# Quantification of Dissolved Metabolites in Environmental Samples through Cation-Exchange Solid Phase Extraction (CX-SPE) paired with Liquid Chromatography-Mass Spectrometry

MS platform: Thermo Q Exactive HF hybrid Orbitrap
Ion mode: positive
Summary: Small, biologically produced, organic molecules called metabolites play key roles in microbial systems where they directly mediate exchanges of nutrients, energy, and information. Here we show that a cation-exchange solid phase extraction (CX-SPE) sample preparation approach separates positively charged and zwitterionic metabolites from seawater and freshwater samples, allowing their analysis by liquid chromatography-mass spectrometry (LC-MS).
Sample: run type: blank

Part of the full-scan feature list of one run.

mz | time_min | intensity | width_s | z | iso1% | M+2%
145.076 | 4.21 | 2.0e4 | 37 | - | - | -
164.107 | 4.21 | 1.9e4 | 31 | - | - | -
708.511 | 4.21 | 1.9e4 | 16 | - | - | -
289.176 | 4.21 | 1.6e4 | 11 | - | - | -
163.075 | 4.23 | 3.1e4 | 268 | - | - | -
432.017 | 4.23 | 2.2e4 | 61 | - | - | -
134.118 | 4.23 | 2.0e4 | 5 | - | - | -
179.064 | 4.23 | 2.0e4 | 45 | - | - | -
622.941 | 4.23 | 1.9e4 | 25 | - | - | -
410.374 | 4.23 | 1.9e4 | 44 | - | - | -
230.118 | 4.23 | 1.8e4 | 15 | - | - | -
695.145 | 4.23 | 1.5e4 | 7 | - | - | -
281.150 | 4.23 | 1.5e4 | 7 | - | - | -
210.134 | 4.26 | 2.2e4 | 30 | - | - | -
436.343 | 4.26 | 2.2e4 | 14 | - | - | -
251.055 | 4.26 | 1.8e4 | 10 | - | - | -
421.048 | 4.26 | 1.8e4 | 26 | - | - | -
89.060 | 4.26 | 1.8e4 | 19 | - | - | -
410.184 | 4.26 | 1.7e4 | 15 | - | - | -
246.134 | 4.26 | 1.7e4 | 11 | - | - | -
158.081 | 4.26 | 1.6e4 | 16 | - | - | -
102.055 | 4.26 | 1.6e4 | 14 | - | - | -
143.118 | 4.26 | 1.5e4 | 13 | - | - | -
182.102 | 4.28 | 2.4e4 | 29 | - | - | -
493.327 | 4.28 | 2.2e4 | 71 | - | - | -
126.078 | 4.29 | 3.3e4 | 15 | - | - | -
475.297 | 4.29 | 2.8e4 | 122 | - | - | -
251.985 | 4.29 | 2.5e4 | 56 | - | - | -
163.012 | 4.29 | 1.6e4 | 11 | - | - | -
85.040 | 4.29 | 1.5e4 | 21 | - | - | -
143.040 | 4.29 | 1.5e4 | 13 | - | - | -
396.110 | 4.31 | 3.2e4 | 9 | - | - | -
439.211 | 4.31 | 2.1e4 | 7 | - | - | -
252.138 | 4.31 | 2.0e4 | 15 | - | - | -
124.039 | 4.31 | 1.9e4 | 6 | - | - | -
82.049 | 4.31 | 1.8e4 | 17 | - | - | -
174.112 | 4.32 | 1.6e4 | 14 | - | - | -
89.080 | 4.34 | 3.3e4 | 14 | - | - | -
240.142 | 4.34 | 2.1e4 | 36 | - | - | -
198.185 | 4.35 | 2.8e4 | 250 | - | - | -
136.971 | 4.35 | 2.8e4 | 79 | - | - | -
165.076 | 4.35 | 2.4e4 | 22 | - | - | -
505.121 | 4.35 | 2.1e4 | 42 | - | - | -
218.211 | 4.35 | 2.1e4 | 50 | - | - | -
474.145 | 4.35 | 2.0e4 | 25 | - | - | -
191.018 | 4.35 | 1.9e4 | 17 | - | - | -
352.321 | 4.35 | 1.9e4 | 11 | - | - | -
371.327 | 4.35 | 1.7e4 | 8 | - | - | -
217.107 | 4.35 | 1.6e4 | 13 | - | - | -
666.001 | 4.35 | 1.6e4 | 10 | - | - | -
100.040 | 4.35 | 1.5e4 | 17 | - | - | -
613.246 | 4.35 | 1.5e4 | 6 | - | - | -
318.300 | 4.37 | 2.0e4 | 27 | - | - | -
267.968 | 4.37 | 1.7e4 | 11 | - | - | -
286.201 | 4.39 | 1.6e4 | 14 | - | - | -
191.129 | 4.39 | 1.6e4 | 9 | - | - | -
315.158 | 4.39 | 1.5e4 | 8 | - | - | -
227.176 | 4.40 | 2.1e4 | 15 | - | - | -
288.144 | 4.40 | 1.6e4 | 17 | - | - | -
164.118 | 4.42 | 1.6e4 | 20 | - | - | -
202.217 | 4.42 | 1.6e4 | 12 | - | - | -
105.034 | 4.42 | 1.5e4 | 17 | - | - | -
414.991 | 4.43 | 3.0e4 | 8 | - | - | -
155.087 | 4.43 | 2.2e4 | 31 | - | - | -
100.051 | 4.43 | 1.9e4 | 5 | - | - | -
82.053 | 4.43 | 1.7e4 | 12 | - | - | -
257.154 | 4.45 | 5.7e4 | 9 | - | - | -
398.265 | 4.45 | 2.2e4 | 17 | - | - | -
382.201 | 4.45 | 1.7e4 | 18 | - | - | -
444.867 | 4.45 | 1.7e4 | 7 | - | - | -
259.165 | 4.45 | 1.7e4 | 12 | - | - | -
369.102 | 4.45 | 1.6e4 | 11 | - | - | -
156.138 | 4.47 | 9.1e4 | 25 | - | - | -
268.155 | 4.47 | 2.7e4 | 169 | - | - | -
140.959 | 4.47 | 1.8e4 | 16 | - | - | -
370.234 | 4.47 | 1.5e4 | 9 | - | - | -
170.027 | 4.47 | 1.4e4 | 16 | - | - | -
141.114 | 4.48 | 2.1e4 | 30 | - | - | -
193.159 | 4.48 | 1.5e4 | 21 | - | - | -
164.067 | 4.48 | 1.5e4 | 8 | - | - | -
84.045 | 4.50 | 2.2e4 | 38 | - | - | -
109.102 | 4.50 | 1.9e4 | 52 | - | - | -
220.169 | 4.51 | 2.2e4 | 55 | - | - | -
96.056 | 4.53 | 5.6e4 | 25 | - | - | -
144.081 | 4.53 | 2.0e4 | 19 | - | - | -
70.041 | 4.53 | 1.9e4 | 9 | - | - | -
100.087 | 4.53 | 1.9e4 | 17 | - | - | -
61.062 | 4.53 | 1.5e4 | 9 | - | - | -
236.128 | 4.54 | 2.0e4 | 50 | - | - | -
86.097 | 4.54 | 1.5e4 | 12 | - | - | -
106.066 | 4.56 | 2.2e4 | 10 | - | - | -
108.081 | 4.56 | 2.0e4 | 49 | - | - | -
140.143 | 4.56 | 1.9e4 | 7 | - | - | -
108.045 | 4.56 | 1.9e4 | 10 | - | - | -
102.055 | 4.56 | 1.8e4 | 19 | - | - | -
152.071 | 4.56 | 1.6e4 | 19 | - | - | -
152.118 | 4.56 | 1.5e4 | 27 | - | - | -
120.056 | 4.58 | 3.4e4 | 25 | - | - | -
318.170 | 4.58 | 2.3e4 | 134 | - | - | -
177.113 | 4.58 | 1.8e4 | 13 | - | - | -
113.060 | 4.59 | 2.0e4 | 77 | - | - | -
281.150 | 4.61 | 2.4e4 | 14 | - | - | -
134.097 | 4.61 | 2.4e4 | 9 | - | - | -
216.124 | 4.61 | 1.8e4 | 13 | - | - | -
105.954 | 4.61 | 1.8e4 | 22 | - | - | -
312.041 | 4.61 | 1.7e4 | 16 | - | - | -
405.135 | 4.62 | 3.3e4 | 25 | - | - | -
126.077 | 4.62 | 3.2e4 | 27 | - | - | -
218.211 | 4.62 | 2.0e4 | 28 | - | - | -
298.176 | 4.62 | 1.8e4 | 19 | - | - | -
94.053 | 4.62 | 1.8e4 | 8 | - | - | -
101.108 | 4.62 | 1.7e4 | 12 | - | - | -
340.123 | 4.62 | 1.7e4 | 6 | - | - | -
258.243 | 4.62 | 1.4e4 | 8 | - | - | -
180.109 | 4.64 | 6.8e4 | 13 | - | - | -
406.057 | 4.64 | 2.0e4 | 25 | - | - | -
145.097 | 4.64 | 1.9e4 | 8 | - | - | -
124.040 | 4.64 | 1.8e4 | 34 | - | - | -
310.311 | 4.64 | 1.7e4 | 33 | - | - | -
170.027 | 4.64 | 1.7e4 | 5 | - | - | -
132.056 | 4.67 | 2.7e4 | 116 | - | - | -
438.193 | 4.67 | 2.5e4 | 23 | - | - | -
209.129 | 4.67 | 2.4e4 | 121 | - | - | -
212.258 | 4.67 | 2.4e4 | 4 | - | - | -
256.264 | 4.67 | 2.3e4 | 99 | - | - | -
164.093 | 4.67 | 2.1e4 | 11 | - | - | -
128.071 | 4.67 | 2.1e4 | 46 | - | - | -
130.061 | 4.67 | 2.0e4 | 43 | - | - | -
318.301 | 4.67 | 1.9e4 | 42 | - | - | -
226.211 | 4.67 | 1.8e4 | 59 | - | - | -
352.321 | 4.67 | 1.8e4 | 14 | - | - | -
404.033 | 4.67 | 1.7e4 | 7 | - | - | -
137.082 | 4.67 | 1.6e4 | 7 | - | - | -
530.143 | 4.69 | 4.4e4 | 12 | - | - | -
164.107 | 4.69 | 2.2e4 | 48 | - | - | -
142.098 | 4.69 | 2.1e4 | 21 | - | - | -
234.185 | 4.69 | 2.0e4 | 77 | - | - | -
517.949 | 4.69 | 2.0e4 | 13 | - | - | -
331.202 | 4.69 | 1.9e4 | 42 | - | - | -
217.107 | 4.69 | 1.9e4 | 23 | - | - | -
227.174 | 4.69 | 1.8e4 | 6 | - | - | -
286.201 | 4.69 | 1.7e4 | 9 | - | - | -
127.062 | 4.69 | 1.6e4 | 18 | - | - | -
445.666 | 4.69 | 1.6e4 | 16 | - | - | -
191.129 | 4.69 | 1.5e4 | 14 | - | - | -
107.967 | 4.70 | 7.3e4 | 13 | - | - | -
120.102 | 4.70 | 2.7e4 | 9 | - | - | -
181.097 | 4.70 | 2.2e4 | 44 | - | - | -
255.207 | 4.72 | 2.2e4 | 73 | - | - | -
61.049 | 4.72 | 2.1e4 | 38 | - | - | -
89.060 | 4.72 | 1.8e4 | 26 | - | - | -
169.097 | 4.72 | 1.6e4 | 31 | - | - | -
112.062 | 4.73 | 4.8e4 | 24 | - | - | -
410.184 | 4.75 | 1.5e4 | 7 | - | - | -
141.066 | 4.75 | 1.5e4 | 10 | - | - | -
100.087 | 4.76 | 1.6e4 | 16 | - | - | -
170.060 | 4.78 | 1.9e4 | 14 | - | - | -
251.985 | 4.80 | 2.1e4 | 28 | - | - | -
85.040 | 4.80 | 1.9e4 | 30 | - | - | -
94.046 | 4.80 | 1.8e4 | 23 | - | - | -
153.066 | 4.80 | 1.5e4 | 10 | - | - | -
200.164 | 4.81 | 1.6e4 | 7 | - | - | -
181.102 | 4.84 | 2.2e4 | 24 | - | - | -
195.113 | 4.84 | 2.1e4 | 87 | - | - | -
198.112 | 4.84 | 2.0e4 | 8 | - | - | -
149.060 | 4.84 | 1.7e4 | 24 | - | - | -
289.249 | 4.84 | 1.6e4 | 8 | - | - | -
214.180 | 4.84 | 1.5e4 | 16 | - | - | -
145.076 | 4.86 | 2.0e4 | 15 | - | - | -
246.134 | 4.86 | 1.9e4 | 23 | - | - | -
78.956 | 4.86 | 1.9e4 | 111 | - | - | -
299.161 | 4.86 | 1.9e4 | 11 | - | - | -
150.091 | 4.86 | 1.8e4 | 14 | - | - | -
165.139 | 4.86 | 1.6e4 | 34 | - | - | -
170.097 | 4.86 | 1.5e4 | 7 | - | - | -
82.066 | 4.86 | 1.5e4 | 6 | - | - | -
137.082 | 4.87 | 1.6e4 | 5 | - | - | -
164.067 | 4.87 | 1.6e4 | 9 | - | - | -
406.204 | 4.87 | 1.5e4 | 21 | - | - | -
135.097 | 4.89 | 5.8e4 | 31 | - | - | -
120.081 | 4.89 | 3.0e4 | 56 | - | - | -
406.057 | 4.89 | 2.2e4 | 11 | - | - | -
651.985 | 4.89 | 2.1e4 | 11 | - | - | -
298.176 | 4.89 | 1.8e4 | 42 | - | - | -
370.233 | 4.89 | 1.8e4 | 17 | - | - | -
158.081 | 4.89 | 1.7e4 | 30 | - | - | -
82.945 | 4.91 | 2.5e4 | 43 | - | - | -
370.186 | 4.91 | 1.7e4 | 29 | - | - | -
383.134 | 4.91 | 1.6e4 | 14 | - | - | -
145.097 | 4.91 | 1.5e4 | 5 | - | - | -
134.118 | 4.92 | 2.7e4 | 35 | - | - | -
369.101 | 4.92 | 2.1e4 | 17 | - | - | -
414.991 | 4.92 | 2.0e4 | 8 | - | - | -
140.118 | 4.92 | 1.9e4 | 5 | - | - | -
158.118 | 4.92 | 1.8e4 | 15 | - | - | -
216.124 | 4.92 | 1.5e4 | 7 | - | - | -
213.094 | 4.94 | 1.0e5 | 24 | - | - | -
210.185 | 4.94 | 2.0e4 | 32 | - | - | -
164.082 | 4.94 | 1.4e4 | 8 | - | - | -
151.092 | 4.95 | 2.6e4 | 32 | - | - | -
695.145 | 4.95 | 2.0e4 | 23 | - | - | -
164.093 | 4.95 | 1.8e4 | 13 | - | - | -
257.165 | 4.95 | 1.8e4 | 25 | - | - | -
113.046 | 4.95 | 1.7e4 | 11 | - | - | -
217.089 | 4.95 | 1.6e4 | 19 | - | - | -
141.139 | 4.95 | 1.5e4 | 24 | - | - | -
102.055 | 4.95 | 1.5e4 | 10 | - | - | -
88.022 | 4.95 | 1.4e4 | 14 | - | - | -
622.942 | 4.95 | 1.4e4 | 8 | - | - | -
273.089 | 4.97 | 5.3e4 | 22 | - | - | -
126.077 | 4.97 | 3.3e4 | 20 | - | - | -
410.374 | 4.97 | 2.2e4 | 9 | - | - | -
234.185 | 4.97 | 2.1e4 | 25 | - | - | -
457.030 | 4.97 | 2.0e4 | 40 | - | - | -
170.027 | 4.97 | 1.9e4 | 7 | - | - | -
111.075 | 4.97 | 1.7e4 | 8 | - | - | -
355.102 | 4.98 | 2.7e4 | 45 | - | - | -
382.201 | 4.98 | 2.0e4 | 23 | - | - | -
127.125 | 5.02 | 3.7e4 | 19 | - | - | -
164.136 | 5.02 | 1.5e4 | 10 | - | - | -
179.064 | 5.02 | 1.5e4 | 8 | - | - | -
215.103 | 5.03 | 1.7e4 | 15 | - | - | -
137.082 | 5.03 | 1.7e4 | 11 | - | - | -
94.046 | 5.03 | 1.7e4 | 7 | - | - | -
434.039 | 5.05 | 1.8e4 | 24 | - | - | -
461.139 | 5.05 | 1.7e4 | 19 | - | - | -
82.049 | 5.06 | 2.0e4 | 25 | - | - | -
313.143 | 5.08 | 2.8e4 | 239 | - | - | -
245.096 | 5.08 | 2.7e4 | 29 | - | - | -
708.512 | 5.08 | 2.1e4 | 10 | - | - | -
281.150 | 5.08 | 1.9e4 | 21 | - | - | -
258.243 | 5.08 | 1.7e4 | 7 | - | - | -
170.027 | 5.08 | 1.7e4 | 13 | - | - | -
145.097 | 5.08 | 1.7e4 | 28 | - | - | -
354.337 | 5.08 | 1.6e4 | 9 | - | - | -
220.133 | 5.09 | 3.1e4 | 271 | - | - | -
207.124 | 5.09 | 3.1e4 | 140 | - | - | -
352.321 | 5.09 | 2.1e4 | 19 | - | - | -
436.343 | 5.09 | 2.0e4 | 40 | - | - | -
127.050 | 5.09 | 2.0e4 | 36 | - | - | -
410.183 | 5.09 | 1.8e4 | 10 | - | - | -
100.040 | 5.09 | 1.6e4 | 8 | - | - | -
332.186 | 5.09 | 1.5e4 | 10 | - | - | -
182.118 | 5.09 | 1.5e4 | 8 | - | - | -
150.091 | 5.11 | 1.7e4 | 16 | - | - | -
111.081 | 5.11 | 1.7e4 | 14 | - | - | -
136.062 | 5.13 | 8.9e4 | 25 | - | - | -
120.056 | 5.13 | 2.5e4 | 82 | - | - | -
145.076 | 5.13 | 2.2e4 | 30 | - | - | -
369.101 | 5.13 | 2.1e4 | 8 | - | - | -
106.066 | 5.13 | 2.1e4 | 9 | - | - | -
193.159 | 5.13 | 2.1e4 | 23 | - | - | -
212.258 | 5.13 | 2.0e4 | 9 | - | - | -
299.160 | 5.13 | 1.9e4 | 32 | - | - | -
416.215 | 5.13 | 1.8e4 | 19 | - | - | -
249.124 | 5.13 | 1.8e4 | 50 | - | - | -
167.118 | 5.13 | 1.8e4 | 18 | - | - | -
452.322 | 5.13 | 1.6e4 | 16 | - | - | -
141.066 | 5.13 | 1.6e4 | 18 | - | - | -
261.160 | 5.13 | 1.6e4 | 7 | - | - | -
421.048 | 5.13 | 1.5e4 | 8 | - | - | -
115.095 | 5.13 | 1.5e4 | 10 | - | - | -
250.144 | 5.14 | 3.0e4 | 46 | - | - | -
140.143 | 5.14 | 2.8e4 | 60 | - | - | -
211.294 | 5.14 | 2.1e4 | 7 | - | - | -
141.102 | 5.14 | 1.5e4 | 22 | - | - | -
67.030 | 5.16 | 2.0e4 | 123 | - | - | -
124.040 | 5.16 | 1.7e4 | 10 | - | - | -
86.097 | 5.16 | 1.6e4 | 11 | - | - | -
467.147 | 5.16 | 1.6e4 | 16 | - | - | -
158.081 | 5.17 | 1.9e4 | 33 | - | - | -
277.199 | 5.19 | 4.5e4 | 278 | - | - | -
163.123 | 5.19 | 1.6e4 | 7 | - | - | -
138.969 | 5.20 | 2.9e4 | 75 | - | - | -
695.145 | 5.20 | 2.1e4 | 21 | - | - | -
89.060 | 5.20 | 2.0e4 | 42 | - | - | -
227.170 | 5.20 | 1.9e4 | 62 | - | - | -
144.081 | 5.20 | 1.9e4 | 26 | - | - | -
108.081 | 5.20 | 1.7e4 | 16 | - | - | -
388.197 | 5.20 | 1.7e4 | 15 | - | - | -
370.186 | 5.22 | 1.6e4 | 24 | - | - | -
414.991 | 5.24 | 2.0e4 | 15 | - | - | -
179.064 | 5.24 | 1.7e4 | 6 | - | - | -
286.201 | 5.24 | 1.5e4 | 6 | - | - | -
159.031 | 5.24 | 1.5e4 | 7 | - | - | -
279.159 | 5.25 | 2.9e4 | 72 | - | - | -
178.986 | 5.25 | 2.6e4 | 151 | - | - | -
181.097 | 5.25 | 2.3e4 | 26 | - | - | -
506.206 | 5.25 | 2.2e4 | 119 | - | - | -
61.062 | 5.25 | 2.1e4 | 28 | - | - | -
169.097 | 5.27 | 1.9e4 | 29 | - | - | -
137.082 | 5.27 | 1.8e4 | 8 | - | - | -
143.118 | 5.27 | 1.6e4 | 7 | - | - | -
422.203 | 5.27 | 1.5e4 | 6 | - | - | -
493.327 | 5.28 | 2.1e4 | 38 | - | - | -
100.040 | 5.28 | 2.0e4 | 25 | - | - | -
202.217 | 5.28 | 1.5e4 | 11 | - | - | -
213.094 | 5.30 | 1.1e5 | 18 | - | - | -
381.110 | 5.30 | 2.8e4 | 118 | - | - | -
227.184 | 5.30 | 2.8e4 | 143 | - | - | -
302.138 | 5.30 | 2.4e4 | 61 | - | - | -
457.030 | 5.30 | 2.2e4 | 8 | - | - | -
416.215 | 5.30 | 2.1e4 | 11 | - | - | -
261.121 | 5.30 | 2.0e4 | 36 | - | - | -
258.243 | 5.30 | 1.9e4 | 9 | - | - | -
230.118 | 5.30 | 1.7e4 | 12 | - | - | -
257.151 | 5.31 | 8.1e4 | 209 | - | - | -
165.076 | 5.31 | 6.0e4 | 14 | - | - | -
182.102 | 5.31 | 5.4e4 | 15 | - | - | -
187.058 | 5.31 | 3.2e4 | 16 | - | - | -
127.050 | 5.31 | 2.3e4 | 11 | - | - | -
410.374 | 5.31 | 2.0e4 | 24 | - | - | -
217.089 | 5.31 | 1.9e4 | 23 | - | - | -
436.342 | 5.31 | 1.9e4 | 16 | - | - | -
252.138 | 5.31 | 1.8e4 | 7 | - | - | -
152.118 | 5.31 | 1.8e4 | 8 | - | - | -
354.336 | 5.31 | 1.6e4 | 10 | - | - | -
113.046 | 5.31 | 1.6e4 | 10 | - | - | -
209.013 | 5.33 | 2.0e4 | 41 | - | - | -
164.067 | 5.33 | 1.6e4 | 7 | - | - | -
155.087 | 5.35 | 1.9e4 | 84 | - | - | -
85.040 | 5.35 | 1.8e4 | 9 | - | - | -
61.049 | 5.35 | 1.8e4 | 10 | - | - | -
708.512 | 5.35 | 1.6e4 | 20 | - | - | -
210.134 | 5.36 | 5.3e4 | 13 | - | - | -
243.149 | 5.36 | 2.9e4 | 161 | - | - | -
209.129 | 5.36 | 2.4e4 | 102 | - | - | -
247.166 | 5.36 | 2.3e4 | 58 | - | - | -
117.103 | 5.36 | 1.8e4 | 28 | - | - | -
261.160 | 5.36 | 1.6e4 | 7 | - | - | -
421.234 | 5.36 | 1.5e4 | 4 | - | - | -
257.165 | 5.36 | 1.4e4 | 8 | - | - | -
139.098 | 5.38 | 4.4e4 | 25 | - | - | -
359.966 | 5.38 | 2.0e4 | 23 | - | - | -
164.093 | 5.39 | 2.3e4 | 10 | - | - | -
366.211 | 5.42 | 2.6e4 | 131 | - | - | -
95.050 | 5.42 | 2.1e4 | 84 | - | - | -
149.060 | 5.42 | 1.8e4 | 22 | - | - | -
467.147 | 5.42 | 1.7e4 | 7 | - | - | -
124.040 | 5.42 | 1.6e4 | 13 | - | - | -
254.938 | 5.42 | 1.5e4 | 7 | - | - | -
371.229 | 5.44 | 2.4e4 | 95 | - | - | -
164.118 | 5.44 | 2.0e4 | 40 | - | - | -
217.107 | 5.44 | 1.6e4 | 13 | - | - | -
352.047 | 5.46 | 2.7e4 | 30 | - | - | -
158.097 | 5.46 | 2.6e4 | 129 | - | - | -
434.039 | 5.46 | 2.3e4 | 20 | - | - | -
177.114 | 5.46 | 2.3e4 | 41 | - | - | -
406.204 | 5.46 | 2.0e4 | 23 | - | - | -
108.056 | 5.46 | 2.0e4 | 12 | - | - | -
165.139 | 5.46 | 1.9e4 | 20 | - | - | -
237.911 | 5.46 | 1.9e4 | 21 | - | - | -
289.249 | 5.46 | 1.8e4 | 15 | - | - | -
215.103 | 5.46 | 1.8e4 | 10 | - | - | -
212.901 | 5.46 | 1.7e4 | 20 | - | - | -
135.044 | 5.46 | 1.6e4 | 6 | - | - | -
386.977 | 5.46 | 1.5e4 | 8 | - | - | -
422.203 | 5.47 | 1.6e4 | 8 | - | - | -
170.129 | 5.47 | 1.5e4 | 34 | - | - | -
401.248 | 5.49 | 3.9e4 | 133 | - | - | -
506.040 | 5.49 | 2.7e4 | 153 | - | - | -
154.098 | 5.49 | 2.4e4 | 91 | - | - | -
251.223 | 5.49 | 2.1e4 | 25 | - | - | -
130.061 | 5.49 | 2.0e4 | 21 | - | - | -
191.129 | 5.49 | 1.6e4 | 8 | - | - | -
143.118 | 5.49 | 1.6e4 | 8 | - | - | -
126.078 | 5.50 | 3.2e4 | 24 | - | - | -
512.504 | 5.50 | 2.6e4 | 214 | - | - | -
210.185 | 5.50 | 2.5e4 | 6 | - | - | -
169.097 | 5.50 | 1.8e4 | 22 | - | - | -
281.150 | 5.50 | 1.7e4 | 5 | - | - | -
252.138 | 5.50 | 1.6e4 | 8 | - | - | -
211.170 | 5.50 | 1.4e4 | 15 | - | - | -
190.050 | 5.52 | 6.7e4 | 548 | - | - | -
251.055 | 5.52 | 2.4e4 | 78 | - | - | -
410.184 | 5.52 | 1.9e4 | 25 | - | - | -
241.003 | 5.52 | 1.8e4 | 7 | - | - | -
100.087 | 5.52 | 1.6e4 | 19 | - | - | -
424.140 | 5.53 | 4.8e4 | 17 | - | - | -
406.057 | 5.53 | 2.2e4 | 45 | - | - | -
394.234 | 5.53 | 1.7e4 | 9 | - | - | -
99.081 | 5.55 | 1.7e4 | 9 | - | - | -
190.098 | 5.55 | 1.5e4 | 8 | - | - | -
445.667 | 5.57 | 2.0e4 | 9 | - | - | -
461.139 | 5.57 | 1.8e4 | 24 | - | - | -
61.062 | 5.57 | 1.8e4 | 6 | - | - | -
164.093 | 5.57 | 1.7e4 | 12 | - | - | -
504.123 | 5.57 | 1.6e4 | 10 | - | - | -
216.124 | 5.57 | 1.6e4 | 24 | - | - | -
212.164 | 5.57 | 1.6e4 | 9 | - | - | -
109.102 | 5.58 | 2.3e4 | 61 | - | - | -
212.258 | 5.58 | 2.3e4 | 6 | - | - | -
94.046 | 5.58 | 2.1e4 | 26 | - | - | -
117.114 | 5.60 | 1.0e5 | 15 | - | - | -
220.169 | 5.60 | 2.4e4 | 90 | - | - | -
136.994 | 5.60 | 1.9e4 | 17 | - | - | -
170.027 | 5.60 | 1.6e4 | 16 | - | - | -
152.949 | 5.60 | 1.5e4 | 9 | - | - | -
164.067 | 5.60 | 1.5e4 | 9 | - | - | -
370.234 | 5.61 | 2.0e4 | 13 | - | - | -
